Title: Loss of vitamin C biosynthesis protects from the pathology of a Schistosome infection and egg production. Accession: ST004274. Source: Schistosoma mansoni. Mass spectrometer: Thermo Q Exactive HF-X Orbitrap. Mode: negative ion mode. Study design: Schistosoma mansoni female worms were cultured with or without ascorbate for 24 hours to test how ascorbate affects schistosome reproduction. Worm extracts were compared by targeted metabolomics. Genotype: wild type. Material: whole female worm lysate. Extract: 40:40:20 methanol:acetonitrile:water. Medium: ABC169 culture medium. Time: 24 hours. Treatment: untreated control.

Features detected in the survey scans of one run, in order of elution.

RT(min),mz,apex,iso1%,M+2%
3.30,79.957,2.3e5,-,-
3.30,480.273,2.2e5,-,-
3.30,149.831,2.1e5,-,-
3.30,88.264,2.1e5,-,-
3.30,242.070,1.9e5,-,-
3.30,117.929,1.9e5,-,-
3.30,894.624,1.7e5,-,-
3.30,221.082,1.7e5,-,-
3.30,183.033,1.6e5,-,-
3.30,131.944,1.6e5,-,-
3.30,745.060,1.5e5,-,-
3.30,514.284,1.3e5,-,-
3.30,824.185,1.2e5,-,-
3.32,585.341,2.2e6,37,-
3.32,115.921,1.6e6,-,-
3.32,391.005,1.3e6,-,-
3.32,585.305,7.9e5,-,-
3.32,681.324,5.3e5,32,-
3.32,508.304,5.2e5,34,-
3.32,599.596,3.4e5,39,-
3.32,613.336,3.2e5,-,-
3.32,179.056,2.8e5,-,-
3.32,595.289,2.8e5,-,-
3.32,866.592,1.8e5,-,-
3.32,448.307,1.6e5,-,-
3.32,136.974,1.3e5,-,-
3.34,168.989,3.1e6,-,-
3.34,524.299,1.4e6,27,-
3.34,134.895,4.3e5,-,-
3.34,583.325,3.5e5,-,-
3.34,184.984,3.5e5,-,-
3.34,126.987,2.4e5,-,-
3.34,160.868,2.1e5,-,-
3.34,239.060,2.0e5,-,-
3.34,255.225,1.4e5,-,-
3.34,315.049,1.3e5,-,-
3.34,229.039,1.1e5,-,-
3.36,557.310,5.8e5,-,-
3.36,186.056,4.8e5,-,-
3.38,138.987,3.0e5,-,-
3.38,180.878,1.9e5,-,-
3.38,459.327,1.1e5,-,-
3.42,180.879,1.9e5,-,-
3.42,144.992,1.5e5,-,-
3.42,599.348,1.4e5,-,-
3.44,371.059,2.8e5,23,-
3.44,227.067,1.4e5,-,-
3.44,239.202,1.3e5,-,-
3.44,248.057,1.2e5,-,-
3.44,162.866,1.1e5,-,-
3.46,152.048,1.2e5,-,-
3.47,146.908,1.8e6,-,-
3.47,87.060,1.7e5,-,-
3.49,156.991,1.7e6,-,-
3.49,148.906,7.9e5,-,-
3.49,224.166,4.3e5,-,-
3.49,178.880,4.2e5,-,-
3.49,167.837,1.8e5,-,-
3.49,111.009,1.7e5,-,-
3.49,121.054,1.6e5,-,-
3.49,203.033,1.1e5,-,-
3.51,127.004,1.1e5,-,-
3.55,83.025,3.7e5,-,-
3.55,93.035,1.3e5,-,-
3.55,413.338,1.2e5,-,-
3.57,255.241,1.1e5,-,-
3.59,137.035,1.1e6,-,-
3.61,179.056,2.9e5,-,-
3.61,615.315,1.9e5,-,-
3.61,111.009,1.7e5,-,-
3.61,148.906,1.6e5,-,-
3.61,159.103,1.4e5,-,-
3.63,101.061,3.0e6,-,-
3.63,156.991,1.8e6,-,-
3.63,255.230,2.3e5,-,-
3.63,126.953,1.9e5,-,-
3.63,155.874,1.4e5,-,-
3.63,327.135,1.2e5,-,-
3.65,162.982,2.6e5,-,-
3.65,169.834,1.3e5,-,-
3.69,83.025,4.4e5,-,-
3.69,109.041,2.0e5,-,-
3.70,255.308,1.5e5,-,-
3.72,192.067,5.2e5,10,-
3.72,135.945,4.8e5,-,-
3.72,98.025,4.5e5,-,-
3.72,255.226,1.4e5,-,-
3.74,176.093,2.3e6,-,-
3.74,156.991,2.3e6,5,-
3.74,87.030,1.7e5,-,-
3.76,83.025,4.1e5,-,-
3.78,170.833,1.6e5,-,-
3.84,130.939,2.2e5,-,-
3.84,111.009,1.8e5,-,-
3.84,194.046,1.7e5,-,-
3.86,135.045,3.2e6,-,-
3.86,242.123,2.0e5,-,-
3.86,293.151,1.1e5,-,-
3.90,87.045,3.2e6,-,-
3.90,121.030,1.5e6,-,-
3.90,83.025,4.4e5,-,-
3.90,120.038,2.6e5,-,-
3.90,105.017,1.2e5,-,-
3.93,131.035,3.2e6,-,-
3.93,133.992,2.5e6,2,3
3.93,241.119,1.8e6,-,-
3.93,180.067,4.1e5,-,-
3.93,227.140,4.1e5,13,-
3.93,80.965,2.4e5,-,-
3.93,190.054,1.6e5,-,-
3.93,197.130,1.3e5,-,-
3.93,188.093,1.1e5,-,-
3.97,649.783,3.3e5,-,-
3.97,169.993,1.2e5,-,-
4.01,178.051,1.6e6,-,-
4.01,213.038,1.5e5,-,-
4.03,249.063,1.3e5,-,-
4.05,106.041,6.4e5,-,-
4.05,125.900,3.6e5,-,-
4.05,201.125,3.4e5,-,-
4.05,298.943,2.1e5,-,-
4.05,128.969,1.9e5,-,-
4.05,132.935,1.9e5,-,-
4.05,109.041,1.9e5,-,-
4.05,79.957,1.4e5,-,-
4.05,131.037,1.1e5,-,-
4.07,135.050,1.8e5,-,-
4.07,395.194,1.3e5,-,-
4.07,431.212,1.2e5,-,-
4.07,119.037,1.2e5,-,-
4.07,255.307,1.1e5,-,-
4.09,327.114,1.4e5,-,-
4.13,156.991,2.6e6,-,-
4.13,125.899,2.1e5,-,-
4.14,176.093,3.1e6,-,-
4.14,112.052,2.2e6,-,-
4.14,93.046,1.3e6,-,-
4.14,231.135,1.0e6,13,-
4.14,326.111,9.2e5,-,-
4.14,266.090,3.3e5,-,-
4.14,302.066,3.2e5,-,-
4.14,146.025,1.8e5,-,-
4.14,207.051,1.3e5,-,-
4.28,87.009,2.3e6,-,-
4.28,93.046,1.8e6,3,-
4.28,176.039,5.2e5,-,-
4.28,141.924,1.7e5,-,-
4.28,186.114,1.7e5,-,-
4.30,123.902,1.1e6,-,-
4.30,82.954,1.0e6,-,-
4.30,114.936,7.0e5,-,-
4.30,145.051,4.2e5,-,-
4.30,125.900,3.7e5,-,-
4.30,177.023,3.2e5,-,-
4.30,259.076,3.1e5,-,-
4.30,161.045,2.8e5,-,-
4.30,152.035,2.7e5,-,-
4.30,96.970,2.6e5,-,-
4.30,513.155,2.3e5,27,-
4.30,83.025,2.3e5,-,-
4.30,188.056,1.5e5,-,-
4.30,328.188,1.3e5,-,-
4.30,251.104,1.3e5,-,-
4.32,84.951,3.0e5,-,-
4.32,262.955,1.6e5,-,-
4.32,366.146,1.3e5,-,-
4.34,112.052,3.1e6,3,-
4.34,101.061,2.9e6,-,-
4.34,99.006,2.3e5,-,-
4.34,255.225,1.7e5,-,-
4.35,110.976,1.8e6,-,-
4.35,76.970,1.6e5,-,-
4.35,507.235,1.1e5,-,-
4.39,94.981,1.9e6,-,-
4.39,599.320,1.2e6,-,-
4.39,311.169,1.2e6,17,-
4.39,325.184,1.1e6,20,12
4.39,114.056,9.6e5,-,-
4.39,281.249,9.1e5,-,-
4.39,298.943,7.2e5,-,-
4.39,269.212,6.7e5,-,-
4.39,297.244,6.1e5,18,-
4.39,339.200,5.7e5,-,-
4.39,840.576,5.0e5,44,-
4.39,297.153,4.3e5,-,-
4.39,299.259,4.2e5,-,-
4.39,271.228,4.0e5,-,-
4.39,255.157,3.4e5,-,-
4.39,695.312,3.2e5,-,-
4.39,309.280,3.2e5,-,-
4.39,241.119,2.5e5,-,-
4.39,279.233,2.3e5,-,-
4.39,265.148,2.3e5,-,-
4.39,868.608,2.1e5,61,-
4.39,129.039,2.0e5,-,-
4.39,255.241,2.0e5,-,-
4.39,311.296,1.9e5,-,-
4.39,136.863,1.8e5,-,-
4.39,255.310,1.8e5,-,-
4.39,151.040,1.6e5,-,-
4.39,818.593,1.6e5,45,-
4.39,866.592,1.4e5,-,-
4.39,155.874,1.3e5,-,-
4.39,864.577,1.3e5,-,-
4.39,79.957,1.3e5,-,-
4.39,113.061,1.2e5,-,-
4.39,225.394,1.1e5,-,-
4.41,201.124,5.3e5,12,-
4.41,147.946,2.2e5,-,-
4.41,246.981,1.3e5,-,-
4.43,135.031,1.7e6,-,-
4.43,85.030,1.3e6,-,-
4.43,151.061,4.3e5,-,-
4.43,199.072,1.4e5,-,-
4.45,227.104,2.1e6,10,-
4.45,103.040,9.6e5,6,-
4.45,129.019,8.4e5,-,-
4.45,183.114,1.8e5,-,-
4.45,144.992,1.6e5,-,-
4.45,237.125,1.6e5,-,-
4.45,127.897,1.4e5,-,-
4.45,122.033,1.3e5,-,-
4.47,73.029,2.0e6,-,-
4.47,88.040,1.2e6,-,-
4.47,207.089,2.0e5,-,-
4.49,119.011,1.3e5,-,-
4.49,141.049,1.2e5,-,-
4.51,164.072,1.7e6,-,-
4.51,75.009,4.3e5,-,-
4.51,110.025,3.1e5,-,-
4.51,203.073,1.2e5,-,-
4.53,279.039,9.3e5,12,35
4.53,132.868,3.6e5,-,-
4.53,303.083,2.8e5,-,-
4.53,306.058,2.7e5,-,-
4.53,239.140,1.5e5,-,-
4.55,122.025,1.1e6,6,-
4.55,111.020,6.2e5,-,-
4.55,248.973,2.9e5,-,-
4.55,261.088,1.6e5,-,-
4.55,159.030,1.4e5,-,-
4.55,83.025,1.3e5,-,-
4.55,103.004,1.1e5,-,-
4.56,118.051,2.7e5,-,-
4.56,314.115,1.7e5,-,-
4.56,431.178,1.4e5,-,-
4.58,135.045,1.9e6,-,-
4.58,408.141,1.5e5,-,-
4.58,105.019,1.5e5,-,-
4.60,135.031,3.1e6,-,-
4.60,164.072,2.2e6,-,-
4.60,73.029,1.7e6,-,-
4.60,86.993,9.0e5,-,-
4.60,127.001,1.6e5,-,-
4.60,141.056,1.1e5,-,-
4.62,213.124,3.1e5,-,-
4.62,137.024,2.0e5,-,-
4.62,331.078,1.9e5,-,-
4.62,119.059,1.4e5,-,-
4.64,101.061,2.4e6,-,-
4.64,169.012,1.1e6,-,-
4.64,197.007,8.2e5,8,-
4.64,212.981,2.6e5,-,-
4.64,218.989,1.8e5,-,-
4.64,255.308,1.6e5,-,-
4.64,141.048,1.5e5,-,-
4.64,234.963,1.3e5,-,-
4.66,88.012,2.3e6,-,-
4.66,115.040,1.7e6,6,-
4.66,245.078,2.2e5,-,-
4.66,204.088,1.7e5,-,-
4.66,298.097,1.5e5,-,-
4.66,156.067,1.3e5,-,-
4.66,130.115,1.1e5,-,-
4.68,184.986,2.5e5,-,-
4.68,86.025,2.1e5,-,-
4.68,225.394,1.6e5,-,-
4.68,143.021,1.2e5,-,-
4.68,165.067,1.2e5,-,-
4.70,221.093,2.7e5,-,-
4.72,155.002,2.1e6,-,-
4.72,328.151,3.3e5,-,-
4.72,92.975,3.2e5,-,-
4.72,186.041,2.2e5,-,-
4.72,157.994,2.0e5,-,-
4.72,157.051,1.6e5,-,-
4.72,140.035,1.4e5,-,-
4.72,244.998,1.2e5,-,-
4.74,219.081,3.2e5,-,-
4.74,190.994,1.9e5,-,-
4.74,140.986,1.8e5,-,-
4.74,94.972,1.6e5,-,-
4.74,173.045,1.4e5,-,-
4.75,173.093,1.0e6,7,-
4.75,120.038,4.6e5,-,-
4.75,115.004,3.1e5,-,-
4.75,162.982,2.5e5,-,-
4.75,225.395,1.4e5,-,-
4.75,206.968,1.3e5,-,-
4.75,92.025,1.1e5,-,-
4.77,267.146,9.5e5,15,-
4.77,139.007,2.1e5,-,-
4.79,195.033,1.2e6,-,-
4.79,169.098,9.5e5,9,-
4.79,225.088,5.7e5,10,-
4.79,224.166,5.4e5,-,-
4.79,284.162,2.0e5,-,-
4.79,205.065,1.8e5,-,-
4.81,89.024,2.3e6,-,-
4.81,125.899,2.3e5,-,-
4.81,255.158,1.9e5,-,-
4.81,134.866,1.2e5,-,-
4.83,258.146,1.5e6,12,-
4.83,147.045,7.5e5,-,-
4.83,174.992,2.1e5,-,-
4.83,181.009,1.2e5,-,-
4.85,168.989,2.4e6,-,-
4.85,160.061,1.5e6,-,-
4.85,71.014,1.2e6,-,-
4.85,199.038,3.5e5,-,-
4.85,158.989,3.0e5,-,-
4.85,199.072,2.3e5,-,-
4.85,128.038,2.1e5,-,-
4.85,223.020,1.5e5,-,-
4.85,186.077,1.3e5,-,-
4.85,187.061,1.2e5,-,-
4.87,259.073,2.5e5,-,-
4.87,184.984,2.4e5,-,-
4.87,72.993,1.8e5,-,-
4.87,143.119,1.3e5,-,-
4.87,185.046,1.2e5,-,-
4.89,133.051,1.9e6,6,-
4.89,135.971,1.8e6,-,-
4.89,87.010,5.9e5,-,-
4.89,204.064,2.1e5,-,-
4.89,229.083,1.2e5,-,-
4.89,252.088,1.2e5,-,-
4.89,196.037,1.1e5,-,-
4.91,101.061,2.3e6,-,-
4.91,160.061,1.9e6,6,-
4.91,132.012,1.3e6,-,-
4.91,224.068,3.2e5,-,-
4.91,260.060,2.9e5,-,-
4.91,141.048,1.8e5,-,-
4.91,215.067,1.7e5,-,-
4.91,164.065,1.3e5,-,-
4.91,105.019,1.2e5,-,-
4.91,126.905,1.1e5,-,-
4.91,275.048,1.1e5,-,-
4.93,164.111,6.6e5,-,-
4.93,190.037,1.8e5,-,-
4.93,164.060,1.2e5,-,-
4.94,249.049,1.0e6,10,-
4.94,351.133,4.0e5,21,-
4.94,306.077,2.1e5,-,-
4.96,147.045,2.1e6,9,-
4.98,367.107,1.1e5,-,-
5.00,141.017,2.5e6,-,-
5.02,101.061,2.0e6,-,-
5.02,73.029,5.7e5,-,-
5.02,174.056,3.2e5,-,-
5.02,317.148,2.3e5,-,-
5.02,165.069,2.3e5,-,-
5.02,265.023,2.1e5,-,-
5.04,146.966,3.0e6,-,-
5.04,89.024,2.9e6,-,-
5.04,246.075,9.5e5,13,-
5.04,281.151,8.4e5,16,-
5.04,244.130,8.0e5,12,-
5.04,235.072,6.7e5,17,-
5.04,262.049,3.6e5,-,-
5.04,158.989,3.4e5,-,-
5.04,322.069,2.9e5,-,-
5.04,253.093,2.5e5,-,-
5.04,118.066,1.6e5,-,-
5.04,218.046,1.5e5,-,-
5.04,199.098,1.3e5,-,-
5.04,306.083,1.3e5,-,-
5.04,322.061,1.3e5,-,-
5.04,146.061,1.2e5,-,-
5.06,190.051,1.7e5,-,-
5.10,146.966,2.7e6,-,-
5.10,281.099,1.7e6,-,-
5.10,255.237,6.7e5,-,-
5.10,164.110,5.4e5,-,-
5.10,164.032,4.5e5,-,-
5.10,162.940,3.0e5,-,-
5.10,143.991,2.8e5,-,-
5.10,255.241,1.7e5,-,-
5.10,338.043,1.3e5,-,-
5.12,135.045,2.1e6,-,-
5.12,202.026,2.2e5,-,-
5.12,199.134,2.0e5,-,-
5.12,255.309,2.0e5,-,-
5.12,141.048,1.8e5,-,-
5.12,255.225,1.8e5,-,-
5.12,176.136,1.6e5,-,-
5.12,176.088,1.6e5,-,-
5.12,130.095,1.4e5,-,-
5.15,164.074,8.9e5,-,-
